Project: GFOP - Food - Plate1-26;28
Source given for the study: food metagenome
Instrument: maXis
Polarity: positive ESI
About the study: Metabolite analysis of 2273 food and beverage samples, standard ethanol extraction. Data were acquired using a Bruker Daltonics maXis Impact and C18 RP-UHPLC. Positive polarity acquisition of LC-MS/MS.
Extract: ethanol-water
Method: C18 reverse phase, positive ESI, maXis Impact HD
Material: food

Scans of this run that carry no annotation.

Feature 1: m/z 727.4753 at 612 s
727.4693 100
184.0768 12
276.2679 10
704.4639 7
277.2723 7
87.0468 6
705.4614 5
313.2744 4
704.9780 4

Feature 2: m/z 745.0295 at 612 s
536.5076 100
308.2946 65
605.5539 53
554.5151 41
741.5597 28
537.5132 28
606.5563 22
555.5195 19
414.2149 17
309.3011 16
282.2826 16
354.1920 15
610.4361 13
601.5146 12

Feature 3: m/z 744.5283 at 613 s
308.2954 100
605.5501 90
536.5057 51
741.5655 38
606.5529 34
309.2968 31
740.5612 25
414.2166 19
554.5210 16
537.5131 16
601.5242 15
602.5229 14
610.4409 12
282.2819 11

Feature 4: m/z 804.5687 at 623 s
801.5471 100
505.3362 65
802.5527 65
447.2925 58
117.0908 56
563.3767 53
175.1337 46
621.4183 43
389.2516 42
679.4617 41
184.0747 32
737.5024 24
233.1733 23
115.0755 23

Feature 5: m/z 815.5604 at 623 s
815.5610 100
184.0732 5
813.5150 2
447.2943 2
505.3355 2
563.3779 2
621.4216 2
117.0914 1
679.4545 1
737.5019 1
175.1311 1
389.2522 1
564.3841 1
506.3393 1

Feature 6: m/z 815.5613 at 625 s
815.5603 100
184.0735 8
505.3296 2
479.3687 2
812.6144 1
117.0919 1
679.4595 1
563.3758 1
621.4193 1
447.2910 1
389.2555 1
795.5529 1
813.6016 1
448.2869 1

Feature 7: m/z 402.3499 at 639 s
137.0594 100
177.0913 70
402.3502 45
138.0663 42
136.0519 34
150.0675 14
178.0941 9
163.0754 9
191.1076 6
149.0603 5

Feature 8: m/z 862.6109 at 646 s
389.2503 100
563.3762 93
447.2935 93
117.0909 92
679.4604 91
505.3342 89
621.4205 83
737.5027 71
175.1341 66
186.1239 59
795.5443 58
157.1043 50
233.1742 41
157.1212 39

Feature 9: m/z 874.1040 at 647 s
874.1051 100
575.5035 6
576.5078 2
447.2920 2
679.4641 2
737.5040 2
872.5758 2
621.4194 1
563.3806 1
505.3360 1
870.5549 1
795.5434 1
186.1232 1
853.5857 1

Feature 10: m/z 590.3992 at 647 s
590.4004 100
313.2754 11
337.2715 5
335.2573 4
261.2195 4
505.3403 3
575.4983 3
314.2759 2
447.2959 2
573.4899 2
149.1316 2
409.2629 2
389.2456 2
338.2758 2

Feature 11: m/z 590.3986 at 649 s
590.3997 100
313.2725 12
337.2700 8
335.2537 4
109.1010 3
563.3770 3
447.2896 3
311.2549 2
249.0641 2
261.2220 2
161.1317 2
432.3575 2
587.5530 2
575.5042 2

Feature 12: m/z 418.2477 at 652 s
151.0755 100
416.3639 31
150.0672 24
191.1068 20
152.0809 16
177.0897 4

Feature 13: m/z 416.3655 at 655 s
151.0754 100
416.3650 23
150.0680 21
191.1071 20
152.0806 15
177.0898 7

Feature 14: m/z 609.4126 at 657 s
609.4114 100
327.2867 2
438.2888 2
563.3755 2
380.2456 2
389.2548 2
313.2718 2
277.2151 2
447.2934 1
467.3118 1
409.2649 1
186.1195 1
337.2745 1
496.3343 1

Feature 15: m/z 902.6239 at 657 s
902.6240 100
505.3371 2
563.3746 2
175.1325 2
621.4196 2
447.2912 2
737.4981 2
186.1244 2
679.4565 2
795.5396 1
389.2519 1
853.5880 1
601.5234 1
117.0905 1

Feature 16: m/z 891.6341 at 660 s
117.0907 100
621.4200 97
563.3774 94
505.3356 88
679.4638 86
175.1330 86
389.2520 84
447.2938 81
737.5023 81
186.1236 60
795.5438 59
233.1751 53
157.1218 45
853.5849 44

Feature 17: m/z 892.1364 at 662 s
447.2945 100
621.4199 89
563.3785 88
186.1241 77
679.4591 74
389.2524 73
505.3360 72
117.0921 71
795.5437 64
737.5030 63
175.1332 55
157.1037 54
233.1744 41
853.5863 34

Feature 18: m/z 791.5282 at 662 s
791.5291 100
195.0023 51
184.0734 49
337.2721 22
789.5517 11
511.2873 10
339.2829 10
601.5244 9
535.2892 8
597.4926 6
619.4739 5
536.2939 5
185.0777 5

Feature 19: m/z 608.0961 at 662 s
606.4866 100
447.2944 19
467.3088 14
409.2638 10
563.3825 10
505.3371 8
331.2125 7
380.2540 6
438.2773 6
496.3358 6
545.3677 6
605.4261 6
371.2434 6
389.2569 6

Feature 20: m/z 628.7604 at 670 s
628.7604 100
621.4222 3
447.2934 2
389.2464 2
313.2008 2
505.3435 2
313.2684 2
467.3148 1
525.3547 1
622.4204 1
380.2362 1
409.7680 1
351.2253 1
625.3045 1

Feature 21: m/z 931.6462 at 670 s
931.6450 100
621.4227 3
679.4606 2
737.5040 2
505.3373 2
563.3787 2
795.5435 2
186.1237 2
175.1338 1
389.2536 1
447.2951 1
117.0909 1
157.1020 1
853.5839 1

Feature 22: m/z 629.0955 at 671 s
629.0939 100
375.2501 3
621.4188 2
505.3328 2
389.2522 1
319.2255 1
622.4279 1
409.2672 1
447.2894 1
563.3729 1
380.2459 1
351.2238 1
467.8085 1
627.4991 1

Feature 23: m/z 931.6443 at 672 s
931.6448 100
505.3369 2
621.4200 2
795.5472 2
737.5013 2
563.3763 2
679.4605 2
117.0915 2
175.1356 2
447.2950 2
186.1251 2
929.1553 1
853.5854 1
389.2478 1

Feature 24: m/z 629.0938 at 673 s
629.0936 100
375.2503 5
447.2953 3
319.2257 2
621.4107 2
467.3068 2
505.3385 2
563.3784 2
389.2574 1
409.2643 1
380.2454 1
313.2729 1
438.2850 1
496.3314 1

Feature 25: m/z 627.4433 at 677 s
624.0374 100
447.2957 18
409.2684 18
380.2491 15
625.0430 14
409.3310 14
505.3286 13
624.3837 11
542.0130 10
375.2525 10
563.3834 9
625.3852 8
438.2874 8
621.4233 7

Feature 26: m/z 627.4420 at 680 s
624.0353 100
625.0358 27
624.3795 21
389.2483 15
447.2899 15
621.4175 14
625.3861 12
380.2469 11
625.2966 10
409.2696 10
505.3376 10
467.3059 9
542.0099 9
313.1950 8

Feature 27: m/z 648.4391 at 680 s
648.4401 100
447.2955 3
645.5453 2
389.2519 2
438.7904 2
563.3769 2
646.3129 2
645.4149 2

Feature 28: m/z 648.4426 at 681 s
648.4418 100
447.2974 3
467.3125 2
621.4189 2
505.3414 2
409.2689 2
438.2709 2
381.2473 1

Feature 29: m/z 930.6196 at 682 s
930.6207 100
475.2850 4
99.0811 3
505.3353 3
794.6039 2
795.5563 2
117.0920 2
707.4525 2
591.3796 2
563.3723 2
765.5087 2
200.1217 2
233.1787 2
476.2888 2

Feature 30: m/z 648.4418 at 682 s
648.4418 100
447.2942 2
409.2670 2
438.2875 1
389.2503 1
563.3776 1
505.3379 1
467.3127 1
622.4290 1
409.7686 1
496.3330 1
621.4202 1
449.3258 1
380.2454 1

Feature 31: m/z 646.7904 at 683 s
447.2971 100
389.2534 65
505.3376 63
467.3077 59
409.2694 58
175.1344 56
621.4139 53
380.2482 51
438.2827 51
438.7938 51
563.3751 51
313.1963 41
331.2117 41
496.3332 39

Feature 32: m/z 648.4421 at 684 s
648.4417 100
438.2875 2
447.2948 1
409.2681 1
389.2522 1
563.3727 1
438.7946 1
505.3353 1
496.3311 1
621.4182 1
313.1984 1
525.3524 1
496.8318 1
622.4213 1

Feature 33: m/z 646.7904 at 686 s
389.2531 100
447.2992 88
467.3109 76
563.3765 73
409.2648 72
621.4194 71
438.2881 71
505.3358 62
351.2247 60
496.3316 58
380.7511 53
438.7910 52
380.2461 41
409.7741 41

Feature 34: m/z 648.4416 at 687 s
648.4420 100
447.2920 1
409.2673 1
438.2885 1
389.2517 1
505.3339 1
467.3094 1
351.2255 1
563.3766 1
380.2453 1
621.4209 1
313.1999 1

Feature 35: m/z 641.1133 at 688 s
438.2873 100
409.2664 96
467.3117 77
447.2935 72
380.2464 69
496.3308 57
389.2524 53
525.3483 51
467.8117 44
438.7899 44
505.3336 41
409.7712 39
117.0908 39
351.2285 33

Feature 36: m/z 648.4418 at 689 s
648.4415 100
438.2880 1
467.3092 1
409.2675 1
621.4193 1
447.2935 1
389.2535 1
496.3299 1
380.2443 1
505.3346 1
563.3766 1
438.7872 1
117.0914 1

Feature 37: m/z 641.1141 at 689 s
438.2894 100
467.3070 78
380.2458 78
409.2691 74
389.2492 63
447.2927 58
496.3301 44
351.2260 40
438.7892 40
313.2003 38
409.7671 37
467.8112 34
117.0917 32
525.3494 31

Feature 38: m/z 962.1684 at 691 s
960.6662 100
962.1721 25
960.1436 19
959.6418 15

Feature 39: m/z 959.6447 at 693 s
959.6393 100
621.4170 10
737.5076 9
853.5887 7
679.4606 7
186.1238 6
563.3763 6
117.0923 6
389.2534 6
447.3024 6
215.1479 6
957.6563 4
244.1642 4
911.6494 4

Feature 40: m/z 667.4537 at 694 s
667.4530 100
648.1041 15
648.4475 13
648.7841 4
665.5742 3
438.2949 2

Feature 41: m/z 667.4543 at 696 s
667.4540 100
389.2500 3
665.5956 2
648.4438 2
447.2852 2
438.2925 2
621.4247 1
438.7847 1
563.3691 1
648.1112 1

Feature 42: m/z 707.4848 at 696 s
639.4976 100
640.5027 42
648.4497 8
641.5018 7
705.8049 5
705.4797 5
648.7814 4

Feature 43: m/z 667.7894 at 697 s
667.7886 100
409.2702 1
665.5931 1
438.2917 1
467.3087 1
505.3403 1
380.2478 1
389.2532 1
648.4431 1
621.4281 1
313.1973 1
496.8289 1
622.0239 1
525.3452 1

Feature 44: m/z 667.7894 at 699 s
667.7888 100
389.2526 2
409.2608 1
337.2759 1
438.2887 1
447.2943 1
467.3030 1
496.3304 1
621.4239 1
380.2408 1
563.3770 1
371.2397 1
665.5986 1
505.3391 1

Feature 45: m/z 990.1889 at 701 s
990.1892 100
988.6597 18
175.1341 2
737.5047 2
911.6356 1
679.4553 1
157.1208 1
563.3772 1
853.5822 1
796.5563 1
505.3322 1
986.6924 1
795.5353 1
206.1405 1

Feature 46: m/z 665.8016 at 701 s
389.2529 100
467.3092 92
409.2667 90
438.2863 90
380.2482 72
447.2901 69
496.3291 68
563.3813 55
438.7899 52
505.3338 48
496.8315 39
525.3514 39
621.4233 37
351.2296 37

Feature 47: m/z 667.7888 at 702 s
667.7888 100
447.2923 1
409.2658 1
380.2478 1
389.2505 1
505.3323 1
496.3312 1
438.2918 1
621.4179 1
563.3731 1
467.3123 1
371.2430 1

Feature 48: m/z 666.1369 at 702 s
409.2675 100
438.2892 79
467.3080 77
380.2479 67
389.2519 64
505.3344 55
447.2936 52
496.3299 46
621.4153 43
525.3557 40
380.7493 38
467.8112 38
438.7899 37
186.1245 36

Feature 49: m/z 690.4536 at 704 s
667.7897 100
667.4548 60
668.1229 50
668.4548 22
668.7963 9
687.1313 6
686.7761 6
669.1336 5

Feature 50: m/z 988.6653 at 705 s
988.6606 100
737.5084 11
679.4647 10
795.5507 8
175.1324 7
117.0902 6
157.1177 6
505.3345 5
563.3755 5
853.5861 5
447.2943 5
796.5488 4
621.4203 4
911.6302 4

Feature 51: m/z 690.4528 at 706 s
667.7881 100
667.4525 86
668.1230 68
668.4559 24
668.7853 13
687.1339 9
687.4659 7
686.7959 5
669.1194 4

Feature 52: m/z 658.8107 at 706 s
438.2862 100
409.2676 93
467.3091 87
380.2475 76
496.3314 68
447.2961 59
438.7902 55
389.2509 45
525.3522 43
467.8102 40
505.3360 39
496.8341 35
525.8564 35
351.2274 34

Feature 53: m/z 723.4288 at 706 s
667.7861 100
667.4552 96
668.1249 74
668.4562 33
668.8026 12
577.4482 5
721.4614 4
685.4508 4

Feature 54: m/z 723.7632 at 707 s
667.7863 100
667.4532 91
668.1201 57
668.4554 25
685.4329 11
668.7966 6
686.4560 5

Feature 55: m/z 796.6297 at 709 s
796.6293 100
794.5078 4
793.4869 3
667.4402 3
667.7822 2
668.1260 2
136.0867 2
262.2531 2
794.0281 1

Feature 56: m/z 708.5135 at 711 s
663.4549 100
551.3294 92
607.3929 91
495.2668 56
608.3973 47
664.4564 40
552.3339 30
496.2717 21
686.8033 10
439.2029 8
553.3342 8
705.4636 7
609.3960 7
667.4497 7

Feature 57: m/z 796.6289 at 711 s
796.6290 100
793.5017 6
136.0874 6
551.3321 5
607.3852 4
130.1588 3
608.3997 3
146.9840 3
664.4672 3
495.2699 3
794.5070 3
139.0900 3
138.1057 2
663.4543 2

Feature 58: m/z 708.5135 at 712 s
607.3925 100
551.3309 82
663.4563 80
495.2673 68
608.3972 45
552.3337 40
664.4572 28
686.8030 24
687.1337 20
496.2708 20
665.4588 14
687.4723 11
439.2088 11
705.4644 9

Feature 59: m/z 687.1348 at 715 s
687.1357 100
685.4357 15
667.7921 3
667.4510 2
438.2878 1
380.2491 1
447.2935 1
679.4596 1
409.2664 1
496.3283 1
351.2225 1
467.3066 1
621.4209 1
671.1071 1

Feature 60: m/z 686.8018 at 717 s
686.8015 100
438.2870 1
496.3260 1
447.2916 1
667.4521 1
409.2693 1
380.2466 1
563.3774 1
679.4611 1
505.3322 1
467.3140 1
621.4219 1
351.2279 1
389.2500 1

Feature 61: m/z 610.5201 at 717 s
610.5187 100
609.4119 7
609.5066 7
609.7475 4
609.3587 3
610.3638 2
610.4014 2

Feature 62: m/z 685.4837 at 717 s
409.2684 100
467.3064 100
679.4637 82
438.2869 81
525.3533 78
447.2913 75
496.3293 72
505.3412 69
380.2492 60
117.0922 58
467.8114 57
438.7922 53
563.3801 41
389.2514 41

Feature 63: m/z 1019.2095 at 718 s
1019.2082 100
1017.6837 24
686.8088 2
375.0333 2

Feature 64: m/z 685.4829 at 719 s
409.2687 100
467.3084 93
438.2901 86
679.4587 82
621.4189 81
447.2917 81
389.2483 67
496.8290 59
505.3386 57
331.2108 56
583.3940 54
680.4601 52
438.7914 51
525.3486 50

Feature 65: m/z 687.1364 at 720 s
687.1362 100
438.2877 1
467.3076 1
685.4406 1
389.2514 1
447.2943 1
409.2672 1
679.4664 1
380.2435 1
621.4161 1
496.3281 1
438.7892 1

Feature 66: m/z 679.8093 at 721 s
438.2859 100
409.2690 90
467.3088 82
615.4957 80
380.2488 63
447.2935 58
438.7886 48
467.8131 46
496.3325 46
496.8293 43
677.4106 42
389.2518 41
409.7659 41
525.3495 39

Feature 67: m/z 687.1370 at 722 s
687.1364 100
616.5004 1
438.2870 1
467.3098 1
496.3328 1
409.2681 1
679.4628 1
447.2955 1
685.4359 1
380.2451 1
615.4960 1
389.2504 1
621.4202 1
563.3766 1

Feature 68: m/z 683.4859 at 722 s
615.4969 100
616.5002 39
409.2661 29
467.3084 25
380.2464 23
447.2942 22
438.2874 21
467.8139 20
679.4578 20
496.3302 19
496.8323 16
438.7934 16
505.3354 16
389.2522 16

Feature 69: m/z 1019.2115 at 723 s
1019.2095 100
1017.6801 5
117.0909 2
737.5013 1
679.4616 1
1017.2688 1
621.4184 1
854.5828 1
1016.7421 1
563.3908 1
911.6348 1
389.2593 1
795.5408 1
186.1335 1

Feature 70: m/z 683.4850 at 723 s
615.4974 100
616.5007 50
409.2697 30
467.3080 29
438.2892 25
380.2461 21
447.2953 20
409.7683 20
505.3367 18
389.2509 17
438.7867 17
467.8115 16
525.3521 16
496.3303 15

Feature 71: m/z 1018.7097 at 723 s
1018.7089 100
621.4202 2
679.4718 1
680.4655 1
186.1239 1
795.5297 1
505.3359 1
1016.7249 1
563.3842 1
911.6276 1
175.1322 1
796.5397 1
1016.2386 1
737.4805 1

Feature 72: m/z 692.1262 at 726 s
688.4720 100
688.8088 46
692.1228 26
688.1398 23
689.1356 20
687.4777 10
687.7963 10
689.5184 6
505.3413 5

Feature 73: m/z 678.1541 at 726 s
438.2881 100
409.2681 93
467.3105 92
380.2466 84
496.3287 76
447.2931 60
438.7904 56
525.3510 55
351.2265 48
467.8125 48
389.2522 43
117.0906 39
496.8310 38
409.7682 38

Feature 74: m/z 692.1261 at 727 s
688.4735 100
688.8074 43
692.1275 21
688.1362 21
689.1418 17
687.4615 8
687.8008 6

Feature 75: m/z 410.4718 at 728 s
410.4720 100
214.2543 2

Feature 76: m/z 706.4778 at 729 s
706.4811 100
687.1357 65
686.8013 59
687.4733 34
687.8030 20
641.5095 13
690.1336 8
688.1365 6
642.5026 5
690.4603 4
688.4864 4

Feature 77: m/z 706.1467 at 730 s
706.1464 100
687.1433 18
686.8033 14
641.5131 13
687.4705 7
690.4656 4
409.2725 3
642.5195 2
438.2871 2
447.2894 2

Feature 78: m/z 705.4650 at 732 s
705.4644 100
641.5101 64
686.7999 22
687.1328 21
687.4702 17
438.2917 12
642.4996 10
447.2975 7
496.8350 6
690.1328 5
641.4473 5
690.7976 5
703.5591 5
467.3073 5

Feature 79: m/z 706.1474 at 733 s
706.1464 100
641.5116 16
642.5151 5
687.1360 5
686.8026 4
687.4663 3
467.3122 2
496.3350 1
409.2649 1
505.3300 1
690.4558 1
687.8021 1
447.2898 1
679.4524 1

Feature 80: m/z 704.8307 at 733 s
641.5123 100
686.7970 31
687.1324 28
687.4680 21
467.3076 20
525.3564 18
642.5128 18
438.2914 18
380.2436 17
389.2516 15
409.2654 15
563.3731 14
496.8286 13
467.8124 11

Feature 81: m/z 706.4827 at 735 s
706.4835 100
687.1346 2
686.7999 2
641.5150 1
687.4745 1
438.2863 1
496.3310 1
467.3087 1
679.4577 1
447.2979 1
690.4680 1
467.8127 1
642.5075 1
389.2536 1

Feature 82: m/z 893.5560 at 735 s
539.2415 100
893.5540 41
540.2455 33
615.2592 29
616.2599 12
541.2484 8

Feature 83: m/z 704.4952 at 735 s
447.2905 100
438.2932 99
467.3156 79
380.2447 78
621.4227 72
409.2632 70
686.8062 70
690.4688 69
505.3365 66
380.7490 60
157.1045 60
409.7680 52
496.3307 50
583.3867 47

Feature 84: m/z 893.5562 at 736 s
539.2421 100
893.5569 41
540.2451 40
615.2582 32
616.2612 11
541.2466 7
614.2501 4
583.2332 4

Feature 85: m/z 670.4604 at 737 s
670.4617 100
667.4049 44
668.4075 23
667.5423 15
667.7877 8
668.6104 8
667.1060 7
668.5541 6
667.6075 5
309.2828 5

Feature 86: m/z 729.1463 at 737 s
706.4837 100
706.1471 72
706.8154 53
707.1534 34
727.4700 16
707.4847 11

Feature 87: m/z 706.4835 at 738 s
706.4833 100
467.3116 1
438.2899 1
496.3312 1
447.2968 1
679.4646 1
409.2629 1
525.3494 1
467.8115 1
380.2439 1
351.2274 1
389.2532 1

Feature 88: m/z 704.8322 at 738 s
496.3304 100
438.2892 85
467.3091 79
409.2676 67
679.4608 66
380.2435 62
505.3358 54
621.4170 50
525.3499 47
563.3783 46
351.2261 45
554.3720 42
525.8515 41
447.2969 41

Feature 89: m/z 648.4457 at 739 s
648.4470 100
647.7571 11
647.4231 10
648.1065 9
648.7602 5
648.3540 5

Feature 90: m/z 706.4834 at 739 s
706.4831 100
438.2872 1
496.3295 1
525.3503 1
447.2947 1
467.3063 1
409.2695 1
621.4178 1
679.4594 1
380.2457 1
409.7703 1
467.8098 1
389.2511 1

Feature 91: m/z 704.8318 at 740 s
467.3103 100
438.2875 90
447.2926 71
409.2654 70
679.4626 58
380.2477 54
496.3318 52
389.2505 51
621.4225 46
525.3509 42
563.3791 38
438.7863 38
117.0915 37
467.8103 35
